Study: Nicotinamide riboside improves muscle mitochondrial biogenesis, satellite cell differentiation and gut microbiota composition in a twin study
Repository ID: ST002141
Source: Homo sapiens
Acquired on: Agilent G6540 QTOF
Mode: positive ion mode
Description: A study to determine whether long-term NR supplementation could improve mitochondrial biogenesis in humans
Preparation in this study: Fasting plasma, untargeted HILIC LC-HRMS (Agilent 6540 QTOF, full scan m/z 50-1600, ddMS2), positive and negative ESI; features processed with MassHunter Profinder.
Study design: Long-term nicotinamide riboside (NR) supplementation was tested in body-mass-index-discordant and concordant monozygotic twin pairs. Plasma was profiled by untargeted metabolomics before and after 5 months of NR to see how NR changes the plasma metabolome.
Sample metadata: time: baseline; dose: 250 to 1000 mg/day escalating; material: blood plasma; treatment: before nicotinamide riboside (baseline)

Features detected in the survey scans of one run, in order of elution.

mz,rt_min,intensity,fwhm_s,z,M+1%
167.119,0.35,4.7e2,6,-,-
462.319,0.35,4.1e2,6,-,-
392.285,0.35,4.0e2,5,-,-
356.079,0.35,3.9e2,16,-,-
147.982,0.37,4.6e2,5,-,-
547.402,0.37,4.4e2,6,-,-
675.672,0.37,4.3e2,4,-,-
172.134,0.38,4.2e2,7,-,-
201.103,0.38,4.0e2,5,-,-
227.169,0.39,1.2e3,4,-,-
372.276,0.39,5.7e2,7,-,-
216.196,0.39,4.8e2,7,-,-
422.347,0.40,4.4e2,4,-,-
672.526,0.42,1.2e3,2,-,-
529.427,0.43,1.3e3,4,-,-
548.402,0.43,1.2e3,2,-,-
487.334,0.44,1.0e3,6,-,-
696.349,0.45,1.7e3,7,-,-
210.158,0.45,1.3e3,6,-,-
385.348,0.45,1.3e3,6,-,-
644.496,0.45,1.1e3,17,-,-
582.313,0.46,2.0e3,4,-,-
315.254,0.46,1.7e3,3,-,-
660.364,0.46,1.6e3,4,-,-
333.299,0.46,1.4e3,6,-,-
621.516,0.46,1.4e3,3,-,-
334.308,0.46,1.4e3,4,-,-
601.475,0.46,1.4e3,4,-,-
652.361,0.46,1.3e3,6,-,-
555.439,0.46,1.2e3,3,-,-
351.329,0.46,1.1e3,15,-,-
443.351,0.46,1.0e3,2,-,-
541.452,0.47,2.0e3,5,-,-
459.352,0.47,1.8e3,4,-,-
503.405,0.47,1.6e3,3,-,-
600.318,0.47,1.6e3,2,-,-
491.373,0.47,1.6e3,2,-,-
634.453,0.47,1.4e3,3,-,-
700.369,0.47,1.2e3,3,-,-
163.076,0.47,1.1e3,3,-,-
535.401,0.48,1.4e3,4,-,-
311.223,0.49,1.6e3,3,-,-
753.378,0.49,1.1e3,6,-,-
678.335,0.50,1.2e3,8,-,-
808.397,0.50,1.1e3,4,-,-
810.410,0.51,1.6e3,5,-,-
105.954,0.51,1.6e3,7,-,-
604.384,0.51,1.3e3,7,-,-
391.285,0.51,1.2e3,10,-,-
373.275,0.51,1.0e3,6,-,-
394.208,0.51,8.0e2,3,-,-
342.246,0.52,2.0e3,3,-,-
530.282,0.52,1.7e3,7,-,-
754.386,0.52,1.7e3,4,1,40
603.302,0.52,1.6e3,3,-,-
940.473,0.52,1.6e3,4,-,-
566.282,0.52,1.6e3,2,-,-
883.437,0.52,1.5e3,2,-,-
710.360,0.52,1.4e3,5,-,-
494.260,0.52,1.3e3,2,-,-
938.460,0.52,1.2e3,4,-,-
125.090,0.52,1.2e3,11,-,-
203.064,0.52,9.2e2,10,-,-
391.340,0.52,8.4e2,10,-,-
1054.511,0.52,7.9e2,2,-,-
561.289,0.53,2.0e3,3,-,-
768.398,0.53,1.9e3,4,-,-
838.408,0.53,1.7e3,2,1,68
882.434,0.53,1.6e3,5,-,-
766.387,0.53,1.4e3,4,-,-
1070.535,0.53,1.3e3,4,1,57
69.070,0.53,1.2e3,4,-,-
199.129,0.53,1.1e3,6,-,-
733.367,0.53,1.1e3,2,-,-
910.454,0.53,7.3e2,2,-,-
156.138,0.53,7.0e2,7,-,-
782.392,0.53,6.2e2,4,-,-
884.447,0.54,1.9e3,4,-,-
559.277,0.54,1.8e3,2,-,-
475.218,0.54,1.7e3,3,-,-
896.448,0.54,1.7e3,4,-,-
691.352,0.54,1.7e3,2,-,-
256.264,0.54,1.5e3,2,-,-
1012.497,0.54,1.5e3,6,1,68
968.473,0.54,1.4e3,2,-,-
148.112,0.54,1.3e3,6,-,-
826.409,0.54,1.1e3,5,-,-
824.410,0.54,9.2e2,4,-,-
738.368,0.54,7.6e2,4,-,-
760.383,0.54,7.5e2,2,-,-
239.082,0.54,7.2e2,10,-,-
868.428,0.54,6.4e2,7,-,-
206.190,0.54,5.7e2,8,-,-
178.036,0.55,2.0e3,4,-,-
1014.510,0.55,2.0e3,4,1,44
970.484,0.55,1.9e3,4,-,-
926.460,0.55,1.9e3,5,1,65
257.223,0.55,1.6e3,4,-,-
1026.510,0.55,1.5e3,2,-,-
599.251,0.55,1.4e3,9,-,-
1098.536,0.55,1.2e3,3,-,-
1156.573,0.55,1.2e3,3,-,-
477.233,0.55,1.1e3,3,-,-
1200.600,0.55,1.1e3,4,-,-
1330.663,0.55,1.1e3,2,-,-
724.371,0.55,9.7e2,6,-,-
128.107,0.55,9.0e2,4,-,-
863.430,0.55,8.8e2,7,-,-
861.425,0.55,7.9e2,4,-,-
240.194,0.55,7.9e2,7,-,-
818.417,0.55,7.4e2,4,-,-
422.347,0.55,7.1e2,4,-,-
1187.587,0.55,6.3e2,7,-,-
1158.588,0.56,1.7e3,3,1,71
712.342,0.56,1.7e3,3,-,-
139.123,0.56,1.7e3,12,-,-
1100.546,0.56,1.5e3,3,-,-
1056.522,0.56,1.5e3,5,1,59
1144.571,0.56,1.4e3,6,-,-
319.131,0.56,1.2e3,2,-,-
854.431,0.56,1.0e3,4,-,-
732.370,0.56,9.4e2,3,-,-
956.477,0.56,9.3e2,9,-,-
589.302,0.56,8.9e2,2,-,-
1142.558,0.56,8.9e2,7,-,-
559.450,0.56,8.9e2,7,-,-
574.341,0.56,8.5e2,2,-,-
608.301,0.56,8.4e2,4,-,-
672.523,0.56,6.0e2,7,-,-
601.473,0.56,5.2e2,4,-,-
178.086,0.57,1.6e3,3,-,-
1288.650,0.57,1.3e3,3,-,-
170.119,0.57,1.3e3,6,-,-
986.515,0.57,1.2e3,2,-,-
984.495,0.57,8.7e2,6,-,-
337.143,0.57,7.9e2,9,-,-
468.245,0.57,7.9e2,6,-,-
391.344,0.57,7.2e2,6,-,-
784.397,0.57,6.7e2,4,-,-
159.157,0.57,6.6e2,7,-,-
710.205,0.57,5.9e2,9,-,-
1085.541,0.57,5.8e2,6,-,-
478.199,0.58,2.0e3,2,1,49
162.128,0.58,9.7e2,9,-,-
356.192,0.58,9.5e2,2,-,-
1230.612,0.58,8.4e2,5,-,-
532.297,0.59,1.5e3,2,-,-
1116.575,0.59,1.2e3,2,-,-
117.101,0.59,8.7e2,7,-,-
902.458,0.59,8.2e2,4,-,-
434.206,0.59,8.0e2,4,-,-
934.474,0.59,7.0e2,4,-,-
451.426,0.60,1.3e3,3,-,-
581.242,0.60,1.2e3,3,-,-
155.118,0.60,1.1e3,5,-,-
869.439,0.60,8.1e2,6,-,-
346.131,0.60,7.9e2,5,-,-
1418.714,0.60,7.7e2,2,-,-
410.347,0.60,7.1e2,4,-,-
914.469,0.60,7.0e2,4,-,-
344.225,0.60,5.3e2,3,-,-
402.358,0.61,1.9e3,3,-,-
150.128,0.61,1.4e3,10,-,-
239.148,0.61,1.4e3,7,-,-
312.325,0.61,1.4e3,12,-,-
182.190,0.61,1.2e3,2,-,-
129.103,0.61,9.6e2,7,-,-
1032.522,0.61,8.3e2,4,-,-
992.493,0.61,8.2e2,4,-,-
201.161,0.61,7.5e2,2,-,-
998.490,0.61,7.3e2,6,-,-
154.087,0.61,6.6e2,5,-,-
1102.555,0.61,6.6e2,6,-,-
176.144,0.61,5.8e2,5,-,-
138.095,0.61,5.0e2,3,-,-
218.078,0.62,9.7e2,4,-,-
999.501,0.62,8.1e2,4,1,70
182.154,0.62,7.9e2,6,-,-
538.534,0.62,7.2e2,5,-,-
324.136,0.62,6.8e2,2,-,-
585.477,0.62,6.6e2,8,-,-
1030.512,0.62,5.3e2,4,-,-
226.159,0.63,1.8e3,10,-,-
647.234,0.63,1.6e3,2,-,-
315.134,0.63,1.2e3,4,-,-
708.500,0.63,1.2e3,4,-,-
333.302,0.63,8.9e2,9,-,-
237.232,0.63,7.6e2,5,-,-
385.348,0.63,6.2e2,2,-,-
236.200,0.63,5.5e2,4,-,-
901.687,0.64,1.5e3,2,-,-
112.076,0.64,1.3e3,4,-,-
282.279,0.64,9.9e2,12,-,-
266.222,0.64,9.4e2,4,-,-
143.117,0.64,8.6e2,5,-,-
316.321,0.64,8.3e2,8,-,-
601.263,0.64,7.2e2,3,-,-
978.498,0.64,6.3e2,4,-,-
1129.560,0.64,5.2e2,2,1,81
1064.540,0.64,5.2e2,4,2,131
256.264,0.64,4.9e2,4,-,-
178.159,0.65,1.5e3,2,-,-
226.216,0.65,1.3e3,3,-,-
898.664,0.65,1.2e3,2,-,-
172.133,0.65,1.1e3,9,-,-
649.249,0.65,8.4e2,3,-,-
971.490,0.65,7.3e2,8,-,-
1273.625,0.65,5.4e2,5,-,-
913.462,0.65,5.2e2,3,-,-
843.610,0.66,1.9e3,2,-,-
829.613,0.69,9.0e2,4,-,-
425.346,0.70,1.9e3,2,-,-
123.055,0.71,1.8e3,2,-,-
1487.098,0.71,1.8e3,2,-,-
1478.125,0.71,1.6e3,2,-,-
690.541,0.71,1.2e3,3,-,-
133.085,0.71,7.1e2,3,-,-
1460.082,0.71,6.5e2,4,-,-
688.521,0.71,5.6e2,8,-,-
126.091,0.72,1.7e3,3,-,-
89.059,0.72,1.3e3,2,-,-
196.169,0.72,7.1e2,6,-,-
858.495,0.72,6.3e2,9,-,-
1341.825,0.73,1.6e3,2,-,-
826.594,0.73,1.5e3,4,1,41
570.307,0.73,1.2e3,2,-,-
333.302,0.73,7.4e2,4,-,-
381.341,0.73,6.3e2,29,-,-
802.595,0.74,1.6e3,6,1,54
820.524,0.74,1.2e3,7,1,70
377.326,0.74,1.1e3,44,-,-
729.554,0.74,1.1e3,2,-,-
150.128,0.74,7.8e2,11,-,-
848.650,0.74,7.6e2,5,-,-
171.149,0.74,5.3e2,24,-,-
142.159,0.75,1.9e3,3,-,-
1523.095,0.75,1.5e3,2,-,-
1525.114,0.75,1.5e3,2,-,-
453.397,0.75,9.1e2,26,-,-
846.634,0.75,5.2e2,6,-,-
123.117,0.76,1.1e3,3,-,-
816.585,0.76,9.1e2,2,-,-
126.127,0.76,8.4e2,6,-,-
425.358,0.76,7.7e2,2,-,-
193.142,0.76,7.6e2,5,-,-
599.250,0.76,5.3e2,6,-,-
845.525,0.76,5.2e2,6,-,-
139.051,0.77,1.8e3,3,-,-
266.224,0.77,1.0e3,6,-,-
148.112,0.77,6.9e2,8,-,-
703.541,0.77,5.6e2,6,-,-
816.638,0.77,4.3e2,4,-,-
829.551,0.77,4.2e2,4,-,-
226.181,0.78,1.1e3,15,-,-
164.074,0.78,1.1e3,4,-,-
516.415,0.78,8.3e2,11,-,-
239.081,0.78,6.5e2,16,-,-
210.159,0.78,6.2e2,21,-,-
196.145,0.78,5.5e2,6,-,-
192.138,0.79,1.9e3,6,-,-
650.442,0.79,8.1e2,2,-,-
175.096,0.79,5.3e2,7,-,-
396.360,0.79,4.2e2,4,-,-
111.091,0.79,4.1e2,3,-,-
244.191,0.80,1.8e3,17,-,-
532.439,0.80,1.6e3,11,1,46
483.408,0.80,1.5e3,43,-,-
822.630,0.80,1.2e3,5,-,-
181.134,0.80,8.7e2,9,-,-
272.257,0.80,8.6e2,7,-,-
428.376,0.80,8.0e2,3,-,-
157.137,0.80,7.4e2,6,-,-
218.077,0.80,6.4e2,4,-,-
836.546,0.80,6.2e2,7,-,-
122.054,0.80,6.1e2,12,-,-
850.470,0.80,3.9e2,5,-,-
384.347,0.81,2.0e3,18,-,-
127.087,0.81,9.9e2,3,-,-
288.290,0.82,1.7e3,12,-,-
616.252,0.82,7.7e2,7,-,-
199.180,0.82,5.4e2,7,-,-
90.935,0.82,4.0e2,7,-,-
386.290,0.83,1.9e3,4,1,35
515.412,0.83,1.6e3,16,-,-
633.256,0.83,1.3e3,5,1,48
425.367,0.83,9.6e2,12,-,-
128.070,0.83,8.5e2,5,-,-
365.342,0.83,4.8e2,4,-,-
682.364,0.84,1.4e3,4,-,-
490.352,0.84,1.4e3,4,-,-
257.175,0.84,9.5e2,4,-,-
409.371,0.84,8.4e2,34,-,-
385.349,0.84,7.2e2,7,-,-
200.166,0.84,6.8e2,11,-,-
470.385,0.84,5.5e2,4,-,-
141.101,0.84,4.6e2,4,-,-
484.396,0.84,4.5e2,5,-,-
429.342,0.84,4.2e2,5,-,-
283.176,0.84,4.2e2,3,-,-
356.076,0.84,4.1e2,2,-,-
105.954,0.85,1.5e3,17,-,-
199.130,0.85,1.1e3,29,-,-
399.357,0.85,9.5e2,2,-,-
351.328,0.85,8.7e2,13,-,-
229.200,0.85,7.8e2,10,-,-
230.175,0.85,6.1e2,7,-,-
716.349,0.85,4.8e2,4,-,-
384.274,0.85,4.8e2,4,-,-
156.111,0.85,4.7e2,5,-,-
325.201,0.85,3.9e2,8,-,-
139.123,0.86,1.8e3,8,-,-
183.112,0.86,1.6e3,2,-,-
132.102,0.86,1.6e3,14,-,-
395.356,0.86,1.4e3,21,-,-
346.132,0.86,5.4e2,15,-,-
256.174,0.86,5.2e2,10,-,-
408.175,0.86,5.2e2,4,-,-
262.252,0.86,5.2e2,27,-,-
234.096,0.86,5.0e2,10,-,-
255.160,0.86,5.0e2,3,-,-
848.465,0.86,4.9e2,11,1,73
142.097,0.86,4.7e2,3,-,-
153.101,0.86,4.7e2,5,-,-
885.438,0.86,4.5e2,5,-,-
394.313,0.86,4.4e2,7,-,-
369.345,0.86,3.9e2,3,-,-
444.367,0.87,1.4e3,5,-,-
322.285,0.87,9.9e2,6,-,-
195.149,0.87,9.9e2,4,-,-
150.127,0.87,6.3e2,12,-,-
182.154,0.87,6.2e2,4,-,-
157.170,0.87,6.1e2,7,-,-
280.239,0.87,4.6e2,7,-,-
308.295,0.88,1.9e3,38,-,-
442.352,0.88,1.9e3,3,-,-
138.091,0.88,1.8e3,2,-,-
239.149,0.88,8.5e2,27,-,-
299.143,0.88,7.8e2,4,-,-
141.959,0.88,7.4e2,6,-,-
290.284,0.88,4.8e2,16,-,-
214.182,0.88,4.7e2,7,-,-
435.234,0.89,1.6e3,4,-,-
96.044,0.89,1.5e3,2,-,-
336.217,0.89,1.0e3,4,-,-
600.258,0.89,8.8e2,8,-,-
440.382,0.89,7.4e2,4,-,-
172.098,0.89,5.3e2,9,-,-
155.118,0.89,5.3e2,22,-,-
266.107,0.89,4.6e2,5,-,-
430.363,0.89,4.2e2,4,-,-
79.989,0.89,4.0e2,4,-,-
192.139,0.90,1.8e3,9,-,-
311.314,0.90,1.3e3,36,-,-
444.312,0.90,5.9e2,4,-,-
159.157,0.90,5.8e2,13,-,-
347.314,0.90,4.5e2,9,-,-
334.308,0.90,4.3e2,10,-,-
308.293,0.92,1.7e3,9,-,-
114.055,0.92,1.2e3,20,-,-
833.650,0.92,9.7e2,5,-,-
738.355,0.92,9.4e2,4,-,-
803.606,0.92,8.5e2,5,1,77
169.035,0.92,7.1e2,2,-,-
790.587,0.92,7.0e2,7,-,-
835.661,0.92,6.8e2,4,-,-
358.091,0.92,6.7e2,6,-,-
109.076,0.92,6.4e2,7,-,-
319.284,0.92,5.4e2,9,-,-
372.342,0.92,5.3e2,4,-,-
59.060,0.92,4.5e2,6,-,-
143.082,0.92,4.0e2,3,-,-
224.176,0.92,3.8e2,7,-,-
805.621,0.93,1.8e3,4,-,-
358.260,0.93,1.7e3,4,-,-
336.319,0.93,1.4e3,21,-,-
182.985,0.93,9.1e2,9,-,-
364.142,0.93,7.9e2,9,-,-
849.624,0.93,7.5e2,5,-,-
615.488,0.93,7.4e2,24,-,-
827.695,0.93,6.9e2,4,-,-
470.287,0.93,6.5e2,3,-,-
283.173,0.93,5.7e2,7,-,-
665.458,0.93,5.5e2,16,-,-
453.345,0.93,5.0e2,10,-,-
206.190,0.93,4.1e2,7,-,-
252.206,0.93,4.0e2,6,-,-
466.246,0.94,1.4e3,3,2,74
779.604,0.94,1.1e3,7,-,-
773.648,0.94,1.1e3,5,1,39
145.097,0.94,1.0e3,2,-,-
143.118,0.94,1.0e3,23,-,-
285.298,0.94,8.9e2,16,-,-
707.597,0.94,8.4e2,4,-,-
777.591,0.94,7.2e2,5,-,-
825.681,0.94,6.5e2,5,-,-
166.086,0.94,4.9e2,7,-,-
251.128,0.94,4.8e2,2,-,-
248.094,0.94,4.2e2,5,-,-
771.635,0.95,1.6e3,5,1,52
414.318,0.95,1.4e3,7,-,-
